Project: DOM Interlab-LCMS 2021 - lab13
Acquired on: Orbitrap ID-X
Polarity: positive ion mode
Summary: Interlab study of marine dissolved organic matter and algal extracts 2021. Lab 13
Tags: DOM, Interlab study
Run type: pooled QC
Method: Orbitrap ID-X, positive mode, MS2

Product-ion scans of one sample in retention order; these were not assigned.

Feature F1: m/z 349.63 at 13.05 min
pic 71.16 / 23
pic 85.19 / 17
pic 89.15 / 55
pic 91.07 / 6
pic 130.22 / 5
pic 133.22 / 16
pic 137.20 / 25
pic 151.25 / 100
pic 333.63 / 21
pic 349.63 / 35

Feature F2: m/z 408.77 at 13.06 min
pic 71.16 / 10
pic 85.19 / 7
pic 89.15 / 66
pic 133.22 / 41
pic 151.25 / 7
pic 173.54 / 17
pic 177.29 / 8
pic 195.32 / 100
pic 251.30 / 32
pic 252.30 / 7

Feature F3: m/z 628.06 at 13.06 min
pic 89.15 / 75
pic 133.22 / 66
pic 173.54 / 19
pic 177.29 / 25
pic 255.48 / 15
pic 259.35 / 13
pic 271.37 / 51
pic 273.38 / 41
pic 415.67 / 100
pic 588.13 / 15

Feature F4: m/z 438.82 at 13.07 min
pic 89.15 / 48
pic 130.22 / 5
pic 133.22 / 42
pic 151.25 / 4
pic 177.29 / 7
pic 239.39 / 100
pic 240.39 / 8
pic 421.77 / 8

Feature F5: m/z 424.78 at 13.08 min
pic 71.16 / 21
pic 85.19 / 16
pic 89.15 / 99
pic 130.22 / 10
pic 133.22 / 65
pic 177.29 / 15
pic 239.39 / 59
pic 257.50 / 8
pic 407.74 / 100
pic 408.75 / 19

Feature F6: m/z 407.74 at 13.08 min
pic 71.16 / 21
pic 85.19 / 17
pic 89.15 / 100
pic 133.22 / 67
pic 149.17 / 17
pic 177.29 / 13
pic 195.32 / 58
pic 239.39 / 23
pic 363.67 / 13
pic 407.74 / 14

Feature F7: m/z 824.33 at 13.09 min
pic 91.59 / 2
pic 91.71 / 2
pic 173.55 / 4
pic 437.65 / 2
pic 487.62 / 7
pic 599.86 / 15
pic 600.86 / 7
pic 712.09 / 24
pic 713.10 / 16
pic 824.33 / 100

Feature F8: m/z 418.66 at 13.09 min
pic 100.21 / 28
pic 101.16 / 14
pic 111.15 / 29
pic 129.18 / 43
pic 147.21 / 23
pic 183.28 / 26
pic 201.31 / 100
pic 329.49 / 18
pic 401.62 / 82
pic 402.62 / 14

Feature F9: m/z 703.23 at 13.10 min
pic 87.13 / 9
pic 89.15 / 100
pic 130.22 / 10
pic 133.22 / 91
pic 134.22 / 5
pic 177.29 / 30
pic 221.36 / 5
pic 503.81 / 70
pic 504.81 / 20
pic 703.23 / 52

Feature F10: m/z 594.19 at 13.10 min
pic 173.54 / 6
pic 309.63 / 32
pic 310.62 / 100
pic 311.62 / 23
pic 327.66 / 30
pic 328.67 / 7
pic 594.19 / 34

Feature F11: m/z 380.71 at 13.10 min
pic 71.16 / 25
pic 85.19 / 16
pic 89.15 / 100
pic 130.22 / 10
pic 133.22 / 46
pic 151.25 / 8
pic 177.29 / 12
pic 195.32 / 62
pic 363.67 / 93
pic 364.68 / 16

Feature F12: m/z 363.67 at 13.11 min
pic 71.16 / 23
pic 85.19 / 14
pic 89.15 / 100
pic 107.18 / 5
pic 133.22 / 36
pic 151.25 / 11
pic 177.29 / 8
pic 195.32 / 33
pic 363.67 / 17
